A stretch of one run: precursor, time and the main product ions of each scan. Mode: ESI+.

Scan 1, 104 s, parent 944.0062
[272.1025,0.12]
[353.1173,0.06]
[365.1255,0.08]
[405.0545,0.05]
[420.9586,0.06]
[435.0921,0.06]
[482.0943,0.07]
[533.0673,0.05]
[650.0781,0.06]
[664.3477,0.05]
[732.2381,0.05]
[747.0499,0.05]
[902.0112,0.05]
[943.9976,1.00]

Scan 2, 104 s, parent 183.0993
[75.0543,0.02]
[123.0771,0.03]
[124.0891,0.01]
[141.9628,0.02]
[143.1149,0.03]
[159.9367,0.05]
[159.9799,0.03]
[165.0514,0.02]
[165.0927,0.08]
[167.0689,0.02]
[167.1109,0.03]
[177.9725,0.02]
[179.9033,0.03]
[183.0980,1.00]

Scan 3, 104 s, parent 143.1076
[84.9613,0.12]
[85.0622,0.14]
[107.0864,0.12]
[125.0978,0.46]
[143.1087,1.00]

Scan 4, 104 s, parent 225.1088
[109.0653,0.16]
[139.1161,0.19]
[178.1090,0.11]
[189.1234,0.09]
[200.9358,0.15]
[203.0789,0.03]
[207.0629,0.11]
[225.1111,1.00]

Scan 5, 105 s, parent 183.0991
[91.0517,0.02]
[103.0772,0.03]
[109.1039,0.03]
[137.0980,0.03]
[141.9527,0.02]
[148.9791,0.04]
[159.9682,0.05]
[161.9739,0.02]
[165.0949,0.03]
[166.0506,0.04]
[167.1126,0.04]
[181.0167,0.02]
[183.0969,1.00]

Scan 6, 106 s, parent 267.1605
[97.1095,0.16]
[105.0362,0.93]
[111.0926,0.80]
[137.0624,0.59]
[143.1040,1.00]
[215.0132,0.55]
[223.0804,0.53]
[251.1427,0.24]
[265.1644,0.20]

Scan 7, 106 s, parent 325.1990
[88.1092,0.23]
[95.0450,0.24]
[105.0263,0.18]
[162.9735,0.21]
[173.9835,0.16]
[193.9977,0.16]
[212.0118,0.21]
[243.0645,0.16]
[277.0962,0.26]
[285.2788,0.12]
[289.0505,0.20]
[319.1346,0.11]
[323.0950,0.12]
[325.2025,1.00]

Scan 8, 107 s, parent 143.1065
[81.0698,0.21]
[97.1032,0.23]
[108.9624,0.20]
[125.0912,0.55]
[126.0924,0.15]
[137.0552,0.21]
[138.9968,0.11]
[143.1048,1.00]

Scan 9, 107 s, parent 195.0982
[106.0102,0.16]
[170.9775,0.09]
[190.1649,0.09]
[195.1021,1.00]

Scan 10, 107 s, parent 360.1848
[105.0324,0.21]
[152.0299,0.13]
[163.0741,1.00]
[202.0780,0.11]
[215.0345,0.13]
[221.1144,0.13]
[233.0855,0.10]
[273.0363,0.09]
[277.0748,0.17]
[285.2580,0.03]
[293.1383,0.11]
[303.0205,0.11]
[341.1573,0.11]

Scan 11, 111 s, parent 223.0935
[99.0831,0.02]
[108.9880,0.05]
[121.0642,0.04]
[139.0311,0.01]
[154.9028,0.03]
[183.1045,0.02]
[183.1722,0.04]
[186.0303,0.04]
[207.0697,0.03]
[207.0979,0.03]
[213.0913,0.06]
[223.0919,1.00]

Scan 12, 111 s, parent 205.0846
[105.0306,0.13]
[115.0752,0.10]
[147.0210,0.09]
[147.0438,0.13]
[171.0989,0.08]
[176.0798,0.12]
[177.0934,0.08]
[199.0561,0.03]
[205.0812,1.00]

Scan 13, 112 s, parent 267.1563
[107.0865,0.06]
[127.1152,0.23]
[176.9579,0.09]
[181.0900,0.06]
[191.0791,0.11]
[209.1189,0.09]
[223.2006,0.20]
[231.0746,0.07]
[237.0146,0.07]
[241.0953,0.09]
[249.1139,0.08]
[250.1049,0.06]
[263.0508,0.06]
[267.1562,1.00]

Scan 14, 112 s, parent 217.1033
[102.9687,0.17]
[144.0788,0.33]
[145.0827,0.20]
[158.9883,0.22]
[161.1318,0.27]
[180.9813,0.16]
[182.0900,0.23]
[183.0650,0.16]
[183.1048,1.00]
[189.0393,0.18]
[193.1287,0.21]
[201.1105,0.16]
[207.0540,0.13]
[215.0088,0.15]

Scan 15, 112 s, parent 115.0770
[97.0507,0.16]
[115.0783,1.00]

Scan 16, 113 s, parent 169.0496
[107.0795,0.07]
[109.0334,0.07]
[109.0701,0.03]
[126.0315,0.06]
[141.0550,0.06]
[145.9953,0.06]
[151.0799,0.06]
[153.0921,0.06]
[163.9921,0.07]
[167.0677,0.04]
[169.0525,1.00]

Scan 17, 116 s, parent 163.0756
[105.0162,0.13]
[105.0337,0.41]
[119.0746,0.08]
[163.0779,1.00]

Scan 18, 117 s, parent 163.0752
[105.0340,0.14]
[115.9585,0.09]
[132.0842,0.06]
[163.0775,1.00]

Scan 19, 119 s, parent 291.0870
[123.0402,0.76]
[124.0492,0.13]
[139.0387,1.00]
[140.0437,0.18]
[147.0485,0.14]
[161.0530,0.18]
[165.0555,0.31]
[169.0514,0.10]
[177.0356,0.09]
[178.0606,0.09]
[181.0353,0.12]
[207.0632,0.17]
[257.0718,0.09]
[289.2784,0.08]

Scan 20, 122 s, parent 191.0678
[91.0550,0.11]
[126.0823,0.09]
[127.0048,0.11]
[169.0548,0.07]
[173.1297,0.08]
[174.0376,0.03]
[191.0706,1.00]

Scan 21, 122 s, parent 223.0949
[107.0879,0.03]
[147.0424,0.01]
[151.0504,0.03]
[159.0819,0.03]
[161.1351,0.02]
[167.0725,0.02]
[183.1362,0.02]
[195.1058,0.02]
[199.0640,0.02]
[207.0098,0.03]
[207.0941,0.02]
[207.2066,0.02]
[219.0312,0.02]
[223.0936,1.00]

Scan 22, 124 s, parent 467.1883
[157.1040,0.11]
[191.1060,0.10]
[203.0731,0.08]
[218.0720,0.09]
[223.1017,0.08]
[229.0603,0.11]
[253.0616,0.08]
[257.0142,0.08]
[261.1148,0.14]
[267.1469,0.14]
[282.1296,0.11]
[299.1527,0.12]
[421.0969,0.09]
[467.1877,1.00]

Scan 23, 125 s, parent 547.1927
[151.9904,0.02]
[201.0424,0.02]
[233.0347,0.02]
[233.0749,0.20]
[235.0945,0.02]
[261.1055,0.03]
[285.1515,0.02]
[309.1153,0.02]
[335.9337,0.02]
[337.0070,0.03]
[337.1035,1.00]
[338.1084,0.29]
[339.1089,0.07]
[365.1337,0.03]

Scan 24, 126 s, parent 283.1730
[89.0571,0.29]
[91.0682,0.31]
[105.0305,0.41]
[133.0865,1.00]
[135.1122,0.31]
[151.0952,0.27]
[168.1534,0.49]
[177.1042,0.87]
[225.0928,0.32]
[247.2344,0.32]
[248.2498,0.27]
[249.2471,0.31]
[266.1277,0.45]
[281.1317,0.29]

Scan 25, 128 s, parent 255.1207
[121.0996,0.18]
[149.0636,0.21]
[163.0782,1.00]
[164.0352,0.18]
[181.0807,0.25]
[205.0177,0.22]
[205.0896,0.32]
[221.1020,0.21]
[237.0788,0.18]
[237.1060,0.22]
[237.1555,0.21]
[239.0641,0.18]
[239.1285,0.21]
[249.0641,0.27]

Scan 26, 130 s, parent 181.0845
[93.0704,0.14]
[98.9789,0.25]
[105.0380,0.20]
[111.0740,0.11]
[113.9677,0.10]
[115.0074,0.16]
[121.0638,0.15]
[135.0831,0.14]
[147.0776,0.09]
[165.0873,0.17]
[177.9801,0.12]
[181.0819,1.00]

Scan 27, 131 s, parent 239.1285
[95.0784,0.07]
[105.0329,0.05]
[117.0984,0.09]
[130.9412,0.10]
[149.0508,0.05]
[163.0247,0.04]
[163.0770,1.00]
[164.0798,0.15]
[177.0739,0.05]
[181.0045,0.06]
[195.0890,0.04]
[199.0715,0.06]
[220.9813,0.05]
[223.1410,0.06]

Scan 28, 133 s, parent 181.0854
[85.0605,0.51]
[95.0495,0.71]
[97.0641,0.54]
[99.0463,0.63]
[118.0723,0.88]
[123.0812,0.29]
[135.0842,0.34]
[136.0870,0.45]
[141.9554,0.47]
[163.0574,1.00]
[163.0808,0.44]
[163.1106,0.26]
[164.0827,0.75]

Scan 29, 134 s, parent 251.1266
[87.0445,0.11]
[145.0465,0.08]
[183.1001,0.09]
[192.0815,0.06]
[196.1154,0.07]
[209.1129,0.11]
[211.0001,0.02]
[211.0774,0.05]
[211.1450,0.06]
[215.1270,0.06]
[221.0758,0.07]
[235.0726,0.04]
[236.0674,0.14]
[251.1248,1.00]

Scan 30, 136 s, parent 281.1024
[98.9753,0.19]
[153.0509,0.18]
[169.0127,0.18]
[170.0557,0.18]
[179.0370,0.27]
[185.0831,0.65]
[221.0908,0.24]
[244.0244,0.18]
[251.0169,0.17]
[251.0617,0.20]
[259.0501,0.19]
[263.0916,0.58]
[264.0926,0.22]
[281.1016,1.00]

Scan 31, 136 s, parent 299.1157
[185.0819,1.00]
[192.0683,0.28]
[194.0553,0.40]
[209.0794,0.77]
[221.0644,0.25]
[225.0735,0.26]
[235.1010,0.28]
[236.1247,0.26]
[251.0901,0.36]
[263.0869,0.30]
[280.1350,0.25]
[281.1016,0.31]
[297.1060,0.38]
[299.1143,0.33]

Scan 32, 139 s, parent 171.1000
[125.1017,0.51]
[135.0808,0.92]
[141.0748,0.85]
[143.1040,1.00]
[143.9960,0.71]
[150.0168,0.35]
[153.0934,0.76]
[155.1010,0.55]
[157.0057,0.75]
[165.9844,0.47]

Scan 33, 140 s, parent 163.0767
[105.0312,0.27]
[115.0056,0.02]
[139.9776,0.05]
[147.0672,0.07]
[163.0780,1.00]

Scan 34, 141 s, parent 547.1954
[175.0431,0.02]
[233.0802,0.17]
[234.0504,0.02]
[234.0834,0.03]
[307.1186,0.03]
[310.1393,0.03]
[315.1500,0.02]
[337.0176,0.06]
[337.1041,1.00]
[338.1018,0.18]
[339.1057,0.05]
[365.1296,0.04]
[366.1254,0.03]
[444.1242,0.04]

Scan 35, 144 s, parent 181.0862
[97.0300,0.10]
[125.1014,0.11]
[135.1130,0.15]
[147.0883,0.12]
[159.9497,0.11]
[162.0917,0.13]
[162.9717,0.10]
[163.0125,0.25]
[163.0813,0.68]
[164.0802,0.34]
[169.9971,0.09]
[181.0893,1.00]

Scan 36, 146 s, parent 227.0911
[95.0523,0.39]
[95.0837,0.22]
[105.0346,0.55]
[121.0604,0.21]
[127.1091,0.29]
[140.0854,0.20]
[149.0422,0.36]
[155.0802,0.37]
[168.0984,0.23]
[191.0900,0.22]
[193.1284,0.29]
[209.1181,0.31]
[211.1055,1.00]
[212.9719,0.21]

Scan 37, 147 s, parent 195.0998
[97.0500,0.10]
[113.0652,0.08]
[130.0173,0.06]
[151.0622,0.05]
[162.0411,0.08]
[177.0965,0.09]
[195.0967,1.00]

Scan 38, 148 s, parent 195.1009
[102.0600,0.08]
[105.0245,0.11]
[121.1070,0.07]
[133.0921,0.08]
[149.0610,0.07]
[149.1337,0.07]
[169.1648,0.06]
[195.0980,1.00]

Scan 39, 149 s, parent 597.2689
[253.1280,0.05]
[265.1190,0.04]
[265.1491,0.07]
[281.1366,0.50]
[282.1306,0.05]
[283.1518,1.00]
[284.1608,0.09]
[285.1553,0.04]
[324.1537,0.05]
[337.1063,0.52]
[338.1036,0.10]
[339.1497,0.06]
[339.1793,0.09]
[365.1505,0.06]

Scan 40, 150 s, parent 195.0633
[99.0470,0.11]
[119.0866,0.09]
[137.0672,0.10]
[150.0599,0.10]
[177.0969,0.09]
[179.0670,0.15]
[179.1077,0.17]
[195.0629,1.00]

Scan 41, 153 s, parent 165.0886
[84.9588,0.06]
[105.0330,0.05]
[121.1101,0.08]
[149.0490,0.05]
[161.9987,0.06]
[165.0875,1.00]

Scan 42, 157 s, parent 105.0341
[105.0206,0.41]
[105.0361,1.00]
[105.0707,0.14]
[105.1014,0.05]

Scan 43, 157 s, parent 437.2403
[81.9980,0.08]
[196.9904,0.09]
[237.1078,0.07]
[238.9675,0.06]
[243.0917,0.06]
[261.0786,0.07]
[261.1130,0.36]
[263.1272,0.09]
[265.1109,0.07]
[265.1405,0.21]
[279.1107,0.10]
[281.1046,0.07]
[306.0312,0.09]
[437.2403,1.00]

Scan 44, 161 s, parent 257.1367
[98.0713,0.08]
[117.0593,0.07]
[163.0588,0.06]
[167.1090,0.07]
[181.0454,0.07]
[181.0863,0.07]
[181.1161,0.06]
[191.0987,0.06]
[211.1376,0.07]
[215.0412,0.06]
[235.0927,0.06]
[239.1378,0.14]
[241.1418,0.07]
[257.1352,1.00]

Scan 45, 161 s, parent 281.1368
[95.0880,0.05]
[111.0278,0.05]
[153.0775,0.06]
[155.1361,0.06]
[165.0994,0.07]
[168.9879,0.06]
[186.0909,0.05]
[225.0973,0.05]
[239.1226,0.05]
[245.1227,0.06]
[247.0891,0.05]
[263.1085,0.10]
[265.1453,0.11]
[281.1367,1.00]

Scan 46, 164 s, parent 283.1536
[85.1049,0.13]
[86.1066,0.10]
[105.0394,0.08]
[125.0678,0.07]
[165.0959,0.08]
[172.1355,0.07]
[205.1241,0.07]
[247.1336,0.09]
[265.1411,0.28]
[265.2475,0.12]
[266.1566,0.08]
[267.1398,0.07]
[281.1462,0.21]
[283.1503,1.00]

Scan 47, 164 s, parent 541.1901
[172.0746,0.18]
[181.0503,0.50]
[205.0850,0.15]
[207.1002,0.16]
[219.0884,0.18]
[239.1216,0.16]
[299.1492,0.23]
[309.0583,0.16]
[337.0865,0.34]
[365.1340,0.23]
[381.1607,0.19]
[523.2924,0.32]
[539.1526,0.16]
[541.1974,1.00]

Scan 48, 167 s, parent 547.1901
[233.0342,0.04]
[233.0502,0.04]
[233.0792,0.08]
[234.0728,0.04]
[265.0858,0.04]
[295.1342,0.04]
[307.1501,0.05]
[309.1325,0.03]
[335.1186,0.03]
[337.0520,0.10]
[337.1062,1.00]
[338.1090,0.14]
[365.1360,0.06]
[401.1488,0.02]

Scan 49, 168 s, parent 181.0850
[93.0723,0.20]
[97.9943,0.17]
[105.0382,0.18]
[108.0764,0.19]
[116.9271,0.21]
[121.1035,0.26]
[122.0710,0.18]
[139.0758,0.21]
[140.9555,0.24]
[157.9738,0.25]
[162.0972,0.18]
[163.0789,0.31]
[177.9739,0.27]
[181.0827,1.00]

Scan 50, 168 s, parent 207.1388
[99.0427,0.35]
[101.0120,0.34]
[125.0848,0.29]
[127.0771,0.25]
[133.0612,0.32]
[147.0370,0.27]
[147.1078,0.26]
[149.0968,1.00]
[150.0845,0.24]
[165.0955,0.25]
[165.1254,0.23]
[190.1379,0.29]
[191.1546,0.24]
[192.1066,0.22]

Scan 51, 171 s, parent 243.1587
[85.0650,0.20]
[99.0435,0.34]
[109.0616,0.20]
[119.0888,0.19]
[125.0941,0.63]
[126.1014,0.24]
[127.1101,0.24]
[143.1049,1.00]
[183.1017,0.38]
[184.1071,0.26]
[207.0966,0.18]
[225.1165,0.34]
[225.1556,0.21]
[243.1601,0.95]

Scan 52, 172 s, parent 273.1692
[109.1056,0.06]
[176.1045,0.05]
[183.0710,0.05]
[191.1067,0.05]
[211.0666,0.04]
[213.0952,0.06]
[215.1089,0.03]
[215.1338,0.05]
[229.1205,0.03]
[232.0070,0.05]
[254.1500,0.04]
[255.0908,0.04]
[256.0975,0.05]
[273.1692,1.00]

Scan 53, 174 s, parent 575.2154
[181.0485,0.17]
[261.1124,0.38]
[263.1175,0.16]
[265.1334,0.15]
[267.1570,0.26]
[283.1427,0.15]
[329.1144,0.21]
[333.1367,0.16]
[337.0973,0.56]
[338.0986,0.17]
[365.1361,1.00]
[367.1429,0.18]
[499.2921,0.14]
[555.2315,0.21]

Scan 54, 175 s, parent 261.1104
[97.0979,0.05]
[113.0876,0.05]
[123.0860,0.08]
[147.1066,0.05]
[167.1453,0.06]
[182.1064,0.05]
[191.1423,0.08]
[215.1288,0.13]
[217.0572,0.05]
[219.1073,0.05]
[227.1262,0.09]
[227.1638,0.39]
[245.1391,0.12]
[261.1084,1.00]

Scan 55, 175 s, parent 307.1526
[109.0659,0.10]
[133.0849,0.17]
[159.1143,0.12]
[199.1129,0.10]
[229.0842,0.12]
[239.0621,0.11]
[249.0288,0.21]
[250.1229,0.11]
[262.0887,0.11]
[265.0942,0.12]
[291.1925,0.11]
[299.0988,0.11]
[305.1507,0.29]
[307.1534,1.00]

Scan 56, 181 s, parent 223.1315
[119.0586,0.05]
[133.0819,0.07]
[137.0631,0.04]
[137.0947,0.04]
[143.0691,0.06]
[147.1194,0.08]
[166.1243,0.05]
[187.1430,0.06]
[190.0338,0.05]
[195.1204,0.04]
[204.1508,0.05]
[205.1943,0.05]
[207.1387,0.12]
[223.1291,1.00]

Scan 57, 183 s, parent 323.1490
[107.0893,0.12]
[119.0867,0.16]
[183.1047,0.10]
[192.0766,0.14]
[223.0942,0.12]
[241.1150,0.10]
[283.1525,0.10]
[289.1363,0.11]
[305.1416,0.15]
[307.1064,0.11]
[307.1523,0.12]
[321.1320,0.21]
[321.1693,0.21]
[323.1465,1.00]

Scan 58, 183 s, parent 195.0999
[119.0854,0.09]
[150.0964,0.11]
[151.1136,0.06]
[177.0952,0.12]
[195.0973,1.00]

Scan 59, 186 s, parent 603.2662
[209.0486,0.03]
[227.0594,0.12]
[245.0684,0.18]
[246.0712,0.03]
[261.1107,0.03]
[263.0787,0.24]
[264.0840,0.04]
[307.1463,0.02]
[337.0955,0.02]
[365.1353,0.06]
[415.1646,1.00]
[416.1693,0.19]
[417.1743,0.02]
[433.1752,0.04]

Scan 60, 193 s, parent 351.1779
[125.1034,0.05]
[203.0260,0.05]
[205.1411,0.04]
[237.1112,0.05]
[249.1146,0.04]
[303.1212,0.04]
[315.1948,0.06]
[333.1742,0.10]
[335.1805,0.05]
[335.2057,0.04]
[349.1086,0.08]
[349.1585,0.17]
[349.2070,0.05]
[351.1772,1.00]

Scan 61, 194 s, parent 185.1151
[95.0877,0.05]
[99.0739,0.08]
[133.0220,0.04]
[149.1220,0.04]
[156.1026,0.04]
[166.0989,0.04]
[167.0836,0.05]
[167.1082,0.05]
[167.1440,0.14]
[168.1446,0.04]
[169.0386,0.04]
[181.0241,0.03]
[185.1128,1.00]

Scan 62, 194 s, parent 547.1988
[233.0287,0.01]
[233.0795,0.20]
[234.0766,0.03]
[335.1483,0.03]
[335.1791,0.05]
[336.1454,0.01]
[336.9592,0.01]
[336.9927,0.02]
[337.1054,1.00]
[337.1601,0.06]
[338.1082,0.24]
[338.1729,0.02]
[339.1125,0.03]
[339.1551,0.01]

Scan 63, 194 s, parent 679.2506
[181.0516,0.12]
[335.1494,0.07]
[337.1039,0.53]
[337.1540,0.05]
[338.1182,0.06]
[351.1799,0.14]
[365.0318,0.07]
[365.1329,1.00]
[365.1930,0.12]
[366.1407,0.38]
[367.1654,0.06]
[367.2036,0.08]
[467.2671,0.05]
[469.2798,0.05]

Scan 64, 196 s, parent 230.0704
[105.0359,1.00]
[106.0335,0.10]
[145.0072,0.16]
[149.0636,0.25]
[150.0608,0.18]
[160.9929,0.32]
[163.0302,0.08]
[179.0067,0.18]
[196.9675,0.09]
[197.0128,0.18]
[207.0526,0.10]
[212.0963,0.14]
[215.0230,0.69]
[230.0708,0.41]

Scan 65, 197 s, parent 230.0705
[105.0345,1.00]
[106.0395,0.21]
[149.0562,0.23]
[150.0561,0.36]
[160.9914,0.46]
[163.0271,0.19]
[179.0027,0.49]
[181.0329,0.16]
[197.0121,0.52]
[207.0561,0.12]
[212.1019,0.48]
[215.0190,0.73]
[225.0617,0.18]
[230.0702,0.93]

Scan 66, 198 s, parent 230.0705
[103.0677,0.12]
[105.0025,0.14]
[105.0352,1.00]
[106.0391,0.17]
[149.0634,0.31]
[150.0642,0.21]
[160.9939,0.12]
[163.0218,0.13]
[193.1252,0.18]
[197.0011,0.19]
[211.0847,0.12]
[215.0217,0.28]
[225.0639,0.14]
[230.0682,0.45]

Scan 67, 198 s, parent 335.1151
[93.0678,0.32]
[105.0315,0.99]
[160.9853,0.75]
[179.0031,0.33]
[197.0079,0.52]
[215.0346,0.53]
[219.0675,0.59]
[221.0670,0.39]
[230.0668,1.00]
[253.0750,0.33]
[267.0572,0.88]
[271.1970,0.34]
[285.0620,0.64]
[333.1623,0.68]

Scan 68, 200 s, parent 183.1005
[93.0737,0.06]
[95.0489,0.06]
[101.0655,0.09]
[122.1060,0.08]
[123.1150,0.07]
[124.1092,0.06]
[125.0549,0.09]
[137.1274,0.12]
[155.0045,0.08]
[164.1152,0.07]
[165.0912,0.31]
[165.1358,0.08]
[177.9758,0.08]
[183.0982,1.00]

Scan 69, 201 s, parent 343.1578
[105.0067,0.04]
[105.0359,0.19]
[109.0591,0.04]
[163.0295,0.03]
[163.0760,1.00]
[164.0788,0.06]
[165.1028,0.03]
[181.0534,0.05]
[211.0855,0.03]
[307.1802,0.05]
[325.1194,0.04]
[325.1974,0.04]
[341.1283,0.05]
[341.1905,0.11]

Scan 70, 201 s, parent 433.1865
[121.0983,0.07]
[209.0846,0.16]
[210.0947,0.06]
[221.1121,0.05]
[225.0938,0.06]
[225.1538,0.06]
[233.0812,1.00]
[234.0798,0.11]
[261.1074,0.11]
[359.2784,0.06]
[399.2096,0.05]
[415.2133,0.06]
[431.2268,0.05]
[433.1846,0.07]

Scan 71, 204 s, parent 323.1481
[97.0669,0.43]
[105.0690,0.30]
[133.0704,0.33]
[149.0961,0.39]
[157.0863,0.30]
[183.0614,0.31]
[209.0901,0.34]
[230.0746,0.40]
[261.1832,0.43]
[289.1794,0.39]
[301.2080,0.32]
[307.1039,0.32]
[321.1414,0.35]
[321.1740,1.00]

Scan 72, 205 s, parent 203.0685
[105.0089,0.12]
[105.0344,0.18]
[129.0584,0.13]
[142.1030,0.10]
[148.1224,0.12]
[179.0352,0.09]
[191.0337,0.03]
[192.0975,0.10]
[197.0812,0.11]
[203.0712,1.00]

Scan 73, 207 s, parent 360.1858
[97.0258,0.21]
[105.0233,0.21]
[111.0840,0.26]
[137.0634,0.32]
[163.0565,0.36]
[163.0749,1.00]
[167.0777,0.33]
[189.0534,0.22]
[195.0812,0.25]
[243.1647,0.28]
[268.0116,0.23]
[299.1504,0.24]
[326.1584,0.20]
[360.1848,0.33]

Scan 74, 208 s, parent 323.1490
[91.0552,0.05]
[97.0521,0.04]
[99.0340,0.05]
[135.0770,0.08]
[177.0902,0.07]
[213.1450,0.04]
[233.1002,0.05]
[247.1748,0.04]
[247.2531,0.06]
[289.1781,0.05]
[304.1403,0.05]
[321.1412,0.15]
[321.1770,0.20]
[323.1451,1.00]

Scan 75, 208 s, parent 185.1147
[77.9498,0.06]
[97.0662,0.09]
[128.9537,0.03]
[163.1006,0.05]
[167.0543,0.07]
[167.0808,0.05]
[167.1077,0.14]
[181.0225,0.06]
[181.0424,0.08]
[185.1137,1.00]

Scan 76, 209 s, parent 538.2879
[175.0945,0.21]
[177.1128,0.53]
[223.1238,0.24]
[233.0753,0.22]
[243.1577,0.32]
[295.1761,0.28]
[309.1739,0.24]
[337.1054,0.64]
[338.1179,0.36]
[347.1859,0.23]
[351.1333,0.21]
[365.1479,0.22]
[536.2719,0.34]
[538.2870,1.00]

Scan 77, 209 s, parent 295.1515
[105.0352,0.10]
[109.0582,0.07]
[109.1043,0.07]
[149.0661,0.10]
[149.1299,0.07]
[177.1690,0.07]
[181.1105,0.09]
[191.1003,0.07]
[211.0930,0.14]
[213.1436,0.08]
[215.0198,0.09]
[259.1147,0.08]
[293.2032,0.07]
[295.1501,1.00]

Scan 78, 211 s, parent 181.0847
[105.0363,0.57]
[123.0130,0.10]
[123.0466,1.00]
[123.0840,0.27]
[124.0463,0.28]
[135.0788,0.09]
[135.1103,0.22]
[159.9709,0.09]
[163.0732,0.19]
[163.1194,0.12]
[163.1394,0.17]
[181.0828,0.70]

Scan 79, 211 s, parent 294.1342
[125.0639,0.10]
[149.0626,0.33]
[167.0794,0.08]
[207.1018,0.09]
[211.0987,1.00]
[212.0951,0.12]
[224.0751,0.10]
[235.1237,0.09]
[249.0442,0.08]
[259.1281,0.09]
[275.1699,0.15]
[276.1627,0.09]
[277.0928,0.10]
[292.1628,0.08]

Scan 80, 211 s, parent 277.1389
[165.0639,0.05]
[173.0682,0.07]
[174.0922,0.05]
[175.0819,0.05]
[193.1254,0.07]
[197.0178,0.06]
[218.0864,0.07]
[219.1022,0.06]
[233.1414,0.05]
[235.0848,0.06]
[259.1584,0.06]
[264.2065,0.10]
[270.1381,0.06]
[277.1404,1.00]

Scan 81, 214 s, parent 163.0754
[105.0334,0.21]
[163.0754,1.00]

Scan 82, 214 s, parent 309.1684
[121.1026,0.08]
[165.0880,0.09]
[167.0997,0.10]
[189.1169,0.09]
[199.1106,0.09]
[211.1587,0.09]
[273.1714,0.08]
[291.1576,0.14]
[293.1967,0.08]
[307.0914,0.09]
[307.1429,0.14]
[307.1700,0.17]
[307.1897,0.17]
[309.1678,1.00]

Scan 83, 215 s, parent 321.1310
[110.0610,0.05]
[123.0428,0.09]
[169.0330,0.05]
[176.1064,0.05]
[217.0424,0.07]
[225.1365,0.09]
[235.0765,0.05]
[259.0891,0.05]
[260.0664,0.07]
[265.1435,0.06]
[305.1759,0.04]
[319.1257,0.14]
[319.2043,0.08]
[321.1307,1.00]

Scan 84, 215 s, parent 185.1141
[109.0630,0.10]
[115.0814,0.14]
[121.1000,0.08]
[126.0992,0.11]
[131.9307,0.09]
[139.0936,0.12]
[145.1079,0.07]
[151.1166,0.11]
[163.0912,0.06]
[163.1108,0.14]
[167.0940,0.30]
[169.1233,0.08]
[181.0427,0.13]
[185.1169,1.00]

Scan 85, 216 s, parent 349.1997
[149.0869,0.03]
[160.1119,0.04]
[193.0690,0.04]
[193.1176,0.03]
[211.0983,0.03]
[225.0455,0.03]
[229.1611,0.03]
[249.1678,0.03]
[303.1434,0.04]
[313.2484,0.03]
[331.1821,0.05]
[347.1507,0.07]
[347.1847,0.08]
[349.1979,1.00]

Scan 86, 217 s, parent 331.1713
[94.0739,0.08]
[125.0620,0.09]
[149.0613,1.00]
[160.9763,0.09]
[189.1135,0.12]
[193.0507,0.08]
[277.1501,0.09]
[293.0695,0.08]
[295.1897,0.08]
[297.1600,0.09]
[311.1768,0.08]
[313.1702,0.32]
[313.2459,0.10]
[314.1495,0.11]

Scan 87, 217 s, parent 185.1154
[107.0795,0.05]
[109.0625,0.05]
[121.1010,0.04]
[125.0968,0.05]
[149.0087,0.04]
[149.0791,0.05]
[151.0701,0.04]
[161.9726,0.07]
[163.1115,0.17]
[166.1398,0.05]
[167.1093,0.12]
[168.0993,0.04]
[168.1442,0.05]
[185.1137,1.00]

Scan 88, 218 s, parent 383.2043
[115.0782,0.15]
[137.1002,0.15]
[223.1237,0.16]
[233.1236,0.18]
[261.1395,0.16]
[283.0324,0.15]
[283.1554,0.18]
[323.1370,0.15]
[365.1754,0.24]
[365.2074,0.14]
[367.1815,0.15]
[367.2130,0.22]
[381.1916,0.89]
[383.2079,1.00]

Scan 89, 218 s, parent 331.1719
[81.0738,0.19]
[95.0891,0.16]
[125.0968,0.33]
[149.0628,1.00]
[150.0630,0.56]
[153.0455,0.21]
[211.1483,0.20]
[225.1211,0.18]
[236.1512,0.21]
[237.1476,0.22]
[295.1865,0.22]
[313.1579,0.65]
[314.1655,0.27]
[329.1814,0.17]

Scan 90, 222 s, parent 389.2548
[101.0564,0.05]
[147.0604,0.05]
[217.0767,0.08]
[221.0564,0.06]
[238.0917,0.05]
[316.2136,0.05]
[322.0878,0.05]
[337.1171,0.12]
[371.2103,0.05]
[373.1504,0.06]
[373.1851,0.16]
[387.1598,0.05]
[387.1927,0.07]
[389.2497,1.00]

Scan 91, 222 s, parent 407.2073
[165.0580,0.09]
[207.1015,0.10]
[233.0798,0.40]
[234.0806,0.13]
[235.1685,0.10]
[237.1212,0.15]
[247.0933,0.10]
[251.1337,0.12]
[277.0639,0.11]
[293.1215,0.12]
[391.2462,0.09]
[405.1762,0.51]
[405.2133,0.29]
[407.2070,1.00]

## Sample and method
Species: Homo sapiens
Instrument: maXis
Clinical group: deceased
Extract: 80% methanol
Material: skin swab
Treatment: decomposition of donor body outdoors
Method: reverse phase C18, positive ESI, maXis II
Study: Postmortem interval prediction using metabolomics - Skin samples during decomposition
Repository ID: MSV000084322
